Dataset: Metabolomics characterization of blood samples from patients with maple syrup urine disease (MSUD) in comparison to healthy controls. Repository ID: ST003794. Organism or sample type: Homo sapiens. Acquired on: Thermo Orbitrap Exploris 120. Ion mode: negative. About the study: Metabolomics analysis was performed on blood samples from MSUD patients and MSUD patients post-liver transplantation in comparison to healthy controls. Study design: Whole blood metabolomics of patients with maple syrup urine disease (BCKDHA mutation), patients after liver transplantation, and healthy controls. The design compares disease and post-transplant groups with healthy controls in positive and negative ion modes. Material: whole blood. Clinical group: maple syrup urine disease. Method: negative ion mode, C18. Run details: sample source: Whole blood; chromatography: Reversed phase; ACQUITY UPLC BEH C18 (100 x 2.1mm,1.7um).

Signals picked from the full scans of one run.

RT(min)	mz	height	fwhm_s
2.22	646.189	6.3e5	3
2.22	672.188	1.8e5	4
2.22	403.195	1.7e5	4
2.22	74.910	1.4e5	3
2.22	316.979	6.3e4	8
2.22	430.354	5.6e4	4
2.22	746.114	4.8e4	2
2.22	171.030	4.7e4	11
2.22	475.308	4.2e4	8
2.23	526.315	1.9e5	2
2.23	433.328	8.7e4	2
2.23	502.285	8.5e4	3
2.23	650.139	8.2e4	4
2.23	437.274	6.8e4	15
2.23	456.333	5.0e4	3
2.23	404.105	4.0e4	3
2.23	661.171	1.1e5	3
2.23	201.958	8.0e4	3
2.23	668.170	6.0e4	3
2.23	512.300	5.1e4	2
2.23	529.305	4.7e4	1
2.23	825.548	4.6e4	3
2.23	275.202	1.5e5	5
2.23	407.242	9.8e4	3
2.23	313.275	6.3e4	9
2.23	813.548	6.0e4	18
2.24	602.347	4.6e5	3
2.24	552.331	2.4e5	3
2.24	424.178	2.0e5	3
2.24	528.273	1.6e5	3
2.24	588.331	1.4e5	3
2.24	367.216	8.3e4	3
2.24	213.150	5.0e4	3
2.24	421.203	1.9e5	4
2.24	251.202	1.8e5	5
2.24	367.231	1.1e5	6
2.24	361.187	9.8e4	3
2.24	671.475	6.0e4	3
2.24	811.526	5.6e4	4
2.24	515.162	5.1e4	3
2.24	467.289	5.1e4	2
2.24	529.205	5.1e4	2
2.24	428.338	4.9e4	4
2.24	516.160	4.7e4	4
2.25	279.233	6.4e5	4
2.25	482.349	3.8e5	3
2.25	239.060	3.7e5	4
2.25	839.564	3.6e5	15
2.25	213.186	2.0e5	6
2.25	223.028	1.7e5	4
2.25	468.333	1.4e5	2
2.25	783.501	1.1e5	13
2.25	439.125	1.1e5	4
2.25	422.328	8.4e4	3
2.25	315.235	8.0e4	4
2.25	450.263	5.9e4	5
2.25	347.171	5.6e4	2
2.25	131.948	5.4e4	10
2.25	241.057	4.8e4	1
2.25	257.240	4.8e4	8
2.25	84.800	4.6e4	4
2.25	397.296	4.4e4	2
2.25	388.293	4.1e4	3
2.25	299.202	2.4e5	2
2.25	599.501	2.1e5	15
2.25	158.012	5.7e4	2
2.25	538.315	5.4e4	3
2.25	628.362	4.7e4	1
2.26	564.345	2.3e5	2
2.26	526.294	2.2e5	5
2.26	123.019	4.1e4	4
2.26	199.134	1.2e5	3
2.26	807.503	8.0e4	11
2.26	377.252	5.2e4	2
2.27	838.560	6.0e5	21
2.27	473.283	3.1e5	3
2.27	187.098	2.8e5	5
2.27	307.195	2.2e5	2
2.27	870.614	2.0e5	15
2.27	596.526	1.8e5	15
2.27	571.289	1.2e5	2
2.27	961.482	6.8e4	2
2.27	264.161	5.6e4	4
2.27	411.242	5.2e4	1
2.27	122.035	4.8e4	4
2.27	443.317	4.3e4	2
2.27	564.331	4.9e5	3
2.27	171.103	3.8e5	2
2.27	337.206	3.3e5	2
2.27	418.214	2.6e5	4
2.27	325.275	1.2e5	11
2.27	421.280	9.6e4	12
2.27	359.220	6.6e4	2
2.27	511.401	4.5e4	2
2.27	119.024	4.2e4	8
2.28	476.278	6.0e5	3
2.28	77.257	3.6e5	3
2.28	378.277	2.0e5	27
2.28	77.588	1.3e5	3
2.28	77.369	1.1e5	3
